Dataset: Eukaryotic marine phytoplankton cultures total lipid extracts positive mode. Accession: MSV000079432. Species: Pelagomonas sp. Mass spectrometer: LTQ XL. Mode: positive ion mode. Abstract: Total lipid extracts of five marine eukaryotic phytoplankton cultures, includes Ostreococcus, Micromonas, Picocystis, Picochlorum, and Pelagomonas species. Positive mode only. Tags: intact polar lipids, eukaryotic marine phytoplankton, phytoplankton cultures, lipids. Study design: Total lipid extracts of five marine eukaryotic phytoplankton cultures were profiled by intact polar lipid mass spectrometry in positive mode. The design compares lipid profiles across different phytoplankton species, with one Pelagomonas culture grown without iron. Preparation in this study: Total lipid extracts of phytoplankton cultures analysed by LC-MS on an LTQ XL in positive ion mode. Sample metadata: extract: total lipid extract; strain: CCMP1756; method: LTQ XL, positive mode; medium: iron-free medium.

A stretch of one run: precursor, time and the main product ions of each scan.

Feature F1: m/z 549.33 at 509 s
m/z,Relative [%]
165.042,10
207.229,14
209.217,11
221.175,34
225.217,13
235.251,14
237.138,15
261.244,13
263.093,22
281.243,30
293.286,12
295.299,12
301.269,10
323.232,79
325.311,17
347.204,10
397.261,17
415.420,11
457.418,49
471.464,65
489.477,45
531.440,100

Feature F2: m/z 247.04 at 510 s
m/z,Relative [%]
98.970,100
100.020,5
170.965,85
188.231,6
189.142,10
229.074,81
229.977,5

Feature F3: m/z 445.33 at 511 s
m/z,Relative [%]
155.011,5
172.997,22
231.081,7
255.184,6
269.101,5
305.116,8
306.179,5
311.207,15
326.321,11
343.227,6
357.285,4
358.207,7
359.243,13
385.303,5
387.167,100
388.367,8
413.303,4
426.280,5
427.294,18
428.453,6
429.153,8

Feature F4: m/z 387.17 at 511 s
m/z,Relative [%]
110.910,6
155.031,12
173.034,100
173.991,6
241.131,21
242.173,4

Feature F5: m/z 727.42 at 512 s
m/z,Relative [%]
221.208,5
547.378,10
561.463,10
579.429,6
621.416,7
635.378,100
636.461,6
638.535,5
639.451,15
709.503,15
710.479,7

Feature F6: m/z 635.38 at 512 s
m/z,Relative [%]
221.098,5
223.096,7
249.209,7
251.245,8
277.239,5
279.246,12
286.282,5
301.293,18
305.241,5
307.319,7
323.283,9
339.343,10
361.222,7
403.371,5
413.281,5
451.293,6
469.263,14
487.431,23
529.349,22
547.396,100
548.435,5
617.491,6

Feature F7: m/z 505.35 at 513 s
m/z,Relative [%]
174.099,22
193.072,9
233.110,73
234.101,5
247.005,100
248.075,10
251.164,7
273.232,5
275.059,39
276.177,6
281.121,27
282.271,5
295.146,48
296.202,8
299.135,14
313.183,5
331.268,18
371.203,19
419.372,7
446.528,4
447.201,66
448.326,14

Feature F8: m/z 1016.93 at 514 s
m/z,Relative [%]
339.307,15
355.275,28
644.801,11
738.245,6
747.366,6
820.971,44
821.960,18
823.046,19
900.485,10
948.331,10
954.492,15
955.505,8
959.094,7
960.562,8
972.936,7
976.916,15
981.860,6
983.384,15
997.132,100
998.226,51
999.036,63
1000.377,10

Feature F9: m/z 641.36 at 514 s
m/z,Relative [%]
221.132,11
439.125,5
440.210,15
454.182,4
483.299,6
549.311,100
563.396,12
564.475,5
581.467,8
605.242,5
622.821,5
623.452,30
624.460,11

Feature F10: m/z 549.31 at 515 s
m/z,Relative [%]
164.964,13
203.059,13
207.221,17
221.147,24
223.231,23
225.222,22
235.133,16
261.211,17
263.277,41
281.171,18
291.339,15
299.291,15
323.295,72
333.263,13
369.216,14
397.326,21
453.113,13
457.286,34
471.386,55
489.386,39
513.368,14
531.458,100

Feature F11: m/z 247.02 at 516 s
m/z,Relative [%]
99.020,95
171.006,75
172.043,11
188.982,25
229.016,100
230.063,6

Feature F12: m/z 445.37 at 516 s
m/z,Relative [%]
173.092,24
215.075,5
231.064,6
241.132,5
255.281,5
269.260,8
306.345,10
311.263,17
326.349,10
358.387,5
359.258,24
360.248,5
371.075,4
385.287,8
387.144,100
388.167,15
411.943,7
414.121,6
426.198,6
427.346,28
428.758,24
429.919,11

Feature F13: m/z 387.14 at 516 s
m/z,Relative [%]
129.045,4
155.090,16
173.010,100
191.121,5
241.093,15

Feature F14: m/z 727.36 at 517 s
m/z,Relative [%]
221.110,5
547.431,11
561.519,7
579.350,9
621.494,10
635.399,100
639.484,16
709.423,15
710.522,7

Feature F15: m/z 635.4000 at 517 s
m/z,Relative [%]
209.233,4
221.158,5
223.182,4
251.171,4
277.225,5
279.136,16
286.171,4
289.228,5
301.290,20
307.239,5
323.122,5
339.333,7
349.106,5
361.321,8
469.394,13
487.417,14
491.255,4
529.378,19
547.410,100
617.407,10

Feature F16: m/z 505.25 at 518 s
m/z,Relative [%]
149.012,7
174.139,13
193.131,9
219.071,10
233.012,100
234.054,12
247.049,82
248.059,9
251.108,8
273.016,6
275.021,50
276.126,8
281.126,26
282.137,5
295.127,65
296.201,10
299.230,16
313.259,8
331.258,12
371.347,11
447.163,86
448.238,18

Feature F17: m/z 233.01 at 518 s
m/z,Relative [%]
84.979,68
171.049,100
171.954,7
215.116,26
215.911,5

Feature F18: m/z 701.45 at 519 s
m/z,Relative [%]
371.265,100
372.268,19
504.334,16
505.443,5
528.374,15
544.423,54
545.440,19
645.471,14
646.450,7
665.238,28
666.320,9

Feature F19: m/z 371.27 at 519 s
m/z,Relative [%]
171.060,5
172.198,5
174.129,5
198.133,11
214.212,16
314.168,4
341.328,33
342.343,6
355.336,14
356.275,100
357.247,14

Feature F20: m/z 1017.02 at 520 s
m/z,Relative [%]
339.152,22
340.265,8
355.280,100
539.763,8
694.016,7
739.365,13
798.541,9
821.003,35
822.008,23
823.163,11
884.185,8
902.063,7
937.594,7
949.238,13
955.366,13
966.715,8
972.857,9
980.140,11
996.929,52
997.937,61
999.006,30
1002.718,7

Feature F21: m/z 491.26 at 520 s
m/z,Relative [%]
247.056,100
248.041,12
265.091,7
267.174,24
433.203,10

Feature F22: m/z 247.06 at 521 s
m/z,Relative [%]
98.900,100
170.948,46
171.988,7
188.927,15
228.984,92

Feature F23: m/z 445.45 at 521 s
m/z,Relative [%]
173.118,35
231.186,10
259.213,6
305.282,6
306.305,9
311.268,17
326.304,22
341.278,7
357.301,12
359.307,20
384.204,8
385.293,14
387.253,100
388.320,26
399.296,7
409.118,9
413.188,7
414.313,7
427.073,27
429.186,22
430.060,14
431.307,7

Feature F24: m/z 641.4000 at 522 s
m/z,Relative [%]
221.115,12
355.251,5
377.302,4
439.227,6
440.134,10
483.439,6
505.164,5
535.341,4
549.393,100
563.456,11
580.298,4
581.485,9
623.383,33
624.449,11

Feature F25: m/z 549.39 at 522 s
m/z,Relative [%]
209.148,11
221.182,28
223.114,17
225.130,25
235.207,13
237.232,22
238.958,15
253.196,14
259.266,11
263.230,18
265.163,11
281.218,21
293.162,11
315.210,12
323.288,75
349.215,13
351.303,13
397.239,37
457.380,35
471.373,52
489.441,31
531.488,100

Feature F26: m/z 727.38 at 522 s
m/z,Relative [%]
221.179,5
547.322,11
561.381,8
579.420,7
621.401,7
635.402,100
639.475,18
709.379,17
710.392,9

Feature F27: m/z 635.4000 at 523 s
m/z,Relative [%]
211.044,6
221.100,8
247.268,4
249.162,6
279.200,15
289.272,8
301.247,25
307.314,6
309.241,4
323.366,6
339.218,8
361.253,10
367.331,5
395.473,5
409.015,4
413.284,5
451.510,6
469.382,20
487.382,24
529.383,27
547.425,100
617.512,8

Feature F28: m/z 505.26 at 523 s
m/z,Relative [%]
148.981,6
174.198,17
219.118,8
233.029,84
234.085,11
247.117,53
248.133,6
251.145,7
273.248,7
275.053,57
276.170,8
281.051,20
295.159,70
296.189,8
299.217,23
313.175,10
331.256,15
371.364,8
419.121,6
447.199,100
448.318,27
461.270,6

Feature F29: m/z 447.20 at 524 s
m/z,Relative [%]
148.955,5
233.043,73
234.028,10
237.181,5
275.215,8
281.171,6
299.225,100
300.215,14
319.218,44

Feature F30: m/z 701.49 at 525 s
m/z,Relative [%]
371.285,100
372.279,23
504.464,11
528.403,21
529.559,6
544.444,43
545.423,14
645.447,11
646.450,6
665.311,45
666.398,17

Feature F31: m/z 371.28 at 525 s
m/z,Relative [%]
171.151,5
172.159,5
198.183,19
214.187,15
315.347,5
341.279,34
342.245,7
355.408,25
356.301,100
357.328,18

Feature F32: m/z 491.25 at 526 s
m/z,Relative [%]
247.033,100
248.027,10
265.140,5
267.072,23
433.137,11

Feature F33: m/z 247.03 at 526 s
m/z,Relative [%]
98.969,100
99.935,5
171.015,50
172.064,14
188.988,20
190.094,4
229.037,66
229.967,6

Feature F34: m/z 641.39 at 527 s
m/z,Relative [%]
221.180,8
364.254,4
373.384,5
439.106,5
440.183,9
483.407,6
505.306,7
507.317,4
545.399,4
549.331,100
563.273,14
568.375,7
569.329,4
581.486,9
622.412,5
623.445,31
624.472,9

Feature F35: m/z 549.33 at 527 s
m/z,Relative [%]
197.150,16
207.164,28
209.208,23
211.138,14
221.138,36
223.088,17
225.260,14
237.240,29
263.234,33
277.241,34
281.241,24
291.288,14
293.270,16
315.254,17
323.210,90
397.386,28
415.455,16
453.405,14
457.393,46
471.361,44
489.307,41
531.386,100

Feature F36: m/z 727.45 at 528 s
m/z,Relative [%]
221.238,5
547.369,10
561.510,8
579.525,6
621.335,8
635.344,100
636.410,11
639.423,16
709.424,15
710.440,6

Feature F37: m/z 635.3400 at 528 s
m/z,Relative [%]
195.118,5
209.061,6
221.072,7
247.177,5
249.282,5
251.158,6
277.201,5
279.296,12
301.273,12
307.226,12
331.326,5
339.223,9
349.100,4
361.276,6
413.261,5
469.271,14
487.449,16
511.400,7
529.390,25
547.363,100
548.351,4
617.336,4

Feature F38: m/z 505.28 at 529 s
m/z,Relative [%]
174.123,6
219.063,11
233.016,70
234.063,7
247.110,40
251.176,6
273.223,8
275.063,42
276.190,6
281.153,11
295.150,49
296.263,7
299.099,22
313.209,8
331.298,8
371.223,7
447.142,100
448.256,24
461.188,4

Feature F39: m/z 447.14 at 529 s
m/z,Relative [%]
215.141,6
233.008,81
234.041,9
255.212,10
275.138,10
280.190,6
281.121,6
299.160,100
300.230,13
319.146,52
403.148,6

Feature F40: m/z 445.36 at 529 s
m/z,Relative [%]
173.110,32
269.068,11
305.218,12
306.376,9
311.209,19
326.299,17
341.142,9
343.200,9
358.341,8
359.257,18
360.235,13
385.265,10
387.257,100
388.347,15
401.238,9
413.217,17
414.375,21
426.408,11
427.339,30
428.370,15
429.123,29
431.262,9

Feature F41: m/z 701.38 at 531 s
m/z,Relative [%]
371.304,100
372.363,17
504.367,13
528.383,28
529.395,5
544.372,43
545.493,15
645.486,12
646.464,6
665.278,67
666.285,19

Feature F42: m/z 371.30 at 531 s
m/z,Relative [%]
198.134,13
214.195,10
315.191,4
341.317,20
342.340,5
355.225,12
356.290,100
357.373,13

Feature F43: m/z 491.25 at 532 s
m/z,Relative [%]
247.006,100
248.097,10
265.091,6
267.082,22
433.193,12

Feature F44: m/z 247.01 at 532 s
m/z,Relative [%]
98.974,77
99.859,6
170.008,4
170.960,56
189.017,23
229.102,100

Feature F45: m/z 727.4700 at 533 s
m/z,Relative [%]
221.148,4
547.325,11
561.401,7
579.402,5
621.414,8
635.389,100
636.385,12
639.427,15
640.478,5
709.463,16
710.514,9

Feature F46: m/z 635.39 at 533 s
m/z,Relative [%]
221.157,6
235.170,4
249.200,7
261.245,4
277.129,5
279.102,20
286.228,7
289.215,8
301.245,17
307.198,7
323.130,4
339.229,11
349.247,5
361.140,8
413.395,5
443.358,5
451.348,6
469.419,24
487.492,28
529.352,32
547.348,100
548.553,7

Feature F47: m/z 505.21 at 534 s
m/z,Relative [%]
149.060,4
174.160,8
219.085,9
233.066,51
234.033,7
247.016,32
248.169,4
251.086,4
275.154,39
276.090,4
281.168,8
295.230,43
296.136,5
299.186,28
313.223,7
331.198,5
447.197,100
448.199,21
461.289,5

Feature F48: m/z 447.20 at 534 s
m/z,Relative [%]
233.065,55
234.133,6
237.179,4
255.081,10
275.195,6
279.204,7
281.168,10
299.186,100
300.261,10
319.215,26
320.162,5
403.268,4

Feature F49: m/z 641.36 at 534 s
m/z,Relative [%]
221.209,9
377.361,5
440.165,5
483.370,8
505.314,6
549.378,100
550.450,4
563.438,13
568.260,15
569.251,8
581.447,10
623.395,33
624.384,12

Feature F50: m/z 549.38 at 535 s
m/z,Relative [%]
181.182,12
207.159,12
209.190,26
221.144,44
223.197,13
237.039,21
251.189,14
263.124,31
277.207,16
281.129,24
295.281,15
299.308,14
323.189,78
351.188,12
397.382,17
415.334,14
435.346,12
453.388,14
457.349,73
471.448,43
489.329,24
531.472,100

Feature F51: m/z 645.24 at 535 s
m/z,Relative [%]
584.323,11
585.276,8
613.307,8
627.287,100
628.259,10

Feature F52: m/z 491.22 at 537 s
m/z,Relative [%]
247.040,100
248.100,10
265.177,7
267.141,21
285.085,5
433.141,11

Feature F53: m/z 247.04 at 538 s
m/z,Relative [%]
98.895,100
170.930,61
188.953,18
229.110,81
230.098,11

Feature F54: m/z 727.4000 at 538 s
m/z,Relative [%]
221.137,5
547.388,9
561.421,7
579.426,5
621.434,7
635.409,100
639.440,13
709.378,15
710.424,7

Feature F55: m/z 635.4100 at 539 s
m/z,Relative [%]
195.100,6
221.139,7
249.289,7
275.149,4
277.226,7
279.210,14
289.229,9
301.327,16
307.371,4
323.299,7
339.266,8
347.324,4
361.199,7
362.296,7
451.280,5
469.413,14
487.419,18
511.375,4
529.435,18
547.337,100

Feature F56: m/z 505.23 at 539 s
m/z,Relative [%]
149.034,8
174.134,10
219.116,13
233.012,51
234.101,4
247.154,32
248.096,4
273.240,5
275.121,59
276.130,8
281.207,12
295.187,41
296.268,9
299.133,55
300.184,7
313.195,9
331.261,9
447.216,100
448.290,26
461.316,7

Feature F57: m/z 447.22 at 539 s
m/z,Relative [%]
233.052,31
255.119,4
299.123,100
300.164,14
319.114,28
320.195,4
429.398,6

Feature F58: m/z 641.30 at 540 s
m/z,Relative [%]
221.186,9
440.145,4
483.334,6
505.277,4
549.351,100
563.435,12
568.218,23
569.252,10
581.418,9
623.389,39
624.504,7

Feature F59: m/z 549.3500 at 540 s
m/z,Relative [%]
181.131,20
207.157,17
209.228,15
221.232,20
223.157,11
225.124,16
234.993,10
237.165,13
259.134,16
263.281,43
273.117,14
281.102,28
323.289,90
379.404,10
397.158,12
415.370,19
433.246,16
453.307,18
457.262,25
471.415,59
489.343,30
531.352,100

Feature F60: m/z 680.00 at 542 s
m/z,Relative [%]
371.367,100
372.356,29
387.305,27
445.311,29
473.307,36
475.392,23
505.360,23
521.384,23
531.385,15
544.272,29
620.466,19
621.405,77
622.494,40
623.350,17
643.096,21
645.354,38
647.432,21
650.376,15
660.678,19
661.472,65
662.533,45
663.485,18
